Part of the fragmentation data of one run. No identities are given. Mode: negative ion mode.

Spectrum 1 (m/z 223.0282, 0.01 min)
idx	m/z (Th)	Relative intensity
1	64.0024	1
2	74.9894	4
3	93.0001	4
4	105.9091	1
5	149.0088	4
6	206.9964	2
7	223.0279	100

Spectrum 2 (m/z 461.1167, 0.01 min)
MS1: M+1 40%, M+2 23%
idx	m/z (Th)	Relative intensity
1	89.0414	70
2	237.0685	4
3	281.0156	31
4	282.9966	5
5	339.0038	13
6	371.0663	100
7	445.0851	12

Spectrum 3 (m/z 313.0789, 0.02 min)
idx	m/z (Th)	Relative intensity
1	52.0399	5
2	57.9202	5
3	68.0042	5
4	74.9893	7
5	78.9910	5
6	91.0207	100
7	93.0001	13
8	107.8991	5
9	136.1662	5
10	223.0269	11

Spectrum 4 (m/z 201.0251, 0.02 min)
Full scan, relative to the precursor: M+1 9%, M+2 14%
idx	m/z (Th)	Relative intensity
1	57.0584	5
2	59.0124	100
3	90.1127	4
4	158.8919	43
5	159.0143	7
6	159.8927	16
7	201.0256	7

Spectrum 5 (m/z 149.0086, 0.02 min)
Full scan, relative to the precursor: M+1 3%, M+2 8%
idx	m/z (Th)	Relative intensity
1	65.0131	33
2	65.9970	19
3	69.0851	10
4	84.0444	8
5	91.0286	21
6	93.0003	9
7	107.0601	16
8	108.0441	10
9	131.0602	19
10	149.0084	100

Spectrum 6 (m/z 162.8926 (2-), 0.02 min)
idx	m/z (Th)	Relative intensity
1	53.9832	1
2	58.5287	1
3	61.4336	1
4	64.0176	1
5	72.4718	1
6	105.0444	6
7	106.9345	1
8	145.0762	1
9	145.8897	3
10	156.4494	1
11	162.8925	100
12	164.9365	1
13	175.3578	1

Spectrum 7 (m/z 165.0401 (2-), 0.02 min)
idx	m/z (Th)	Relative intensity
1	74.9895	5
2	91.0208	4
3	92.9999	7
4	149.0085	100
5	165.0400	14

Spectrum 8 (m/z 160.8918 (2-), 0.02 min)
idx	m/z (Th)	Relative intensity
1	52.3762	1
2	53.6952	1
3	58.4950	1
4	74.9911	1
5	94.1004	1
6	104.3936	1
7	116.9268	2
8	143.8888	4
9	149.8701	2
10	160.8919	100
11	163.0836	1
12	167.8865	1

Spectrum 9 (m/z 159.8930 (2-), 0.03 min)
idx	m/z (Th)	Relative intensity
1	52.4087	2
2	57.8449	1
3	58.8642	1
4	78.7106	2
5	79.1842	2
6	82.0367	2
7	83.4864	2
8	84.9535	2
9	92.0119	2
10	105.1547	2
11	116.9195	3
12	117.2771	2
13	117.9279	3
14	142.8905	3
15	159.8931	100

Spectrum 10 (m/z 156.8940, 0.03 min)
idx	m/z (Th)	Relative intensity
1	65.0129	2
2	107.9181	2
3	130.0405	3
4	139.8909	4
5	156.8938	100

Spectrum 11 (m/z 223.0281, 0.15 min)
idx	m/z (Th)	Relative intensity
1	74.9894	3
2	78.9491	1
3	92.9998	4
4	149.0089	4
5	206.9968	3
6	223.0280	100

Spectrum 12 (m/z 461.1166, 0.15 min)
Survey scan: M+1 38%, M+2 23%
idx	m/z (Th)	Relative intensity
1	89.0414	83
2	223.0298	5
3	281.0155	27
4	282.9960	8
5	339.0033	16
6	355.0341	6
7	371.0659	100
8	445.0833	9

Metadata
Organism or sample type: Homo sapiens
Mass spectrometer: Thermo Scientific Q Exactive Orbitrap
Clinical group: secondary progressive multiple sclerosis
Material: cerebrospinal fluid
Method: lipidomics negative mode
Treatment: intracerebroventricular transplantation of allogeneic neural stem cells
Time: run-in start (before transplantation)
Sample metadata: time group: START
Dataset: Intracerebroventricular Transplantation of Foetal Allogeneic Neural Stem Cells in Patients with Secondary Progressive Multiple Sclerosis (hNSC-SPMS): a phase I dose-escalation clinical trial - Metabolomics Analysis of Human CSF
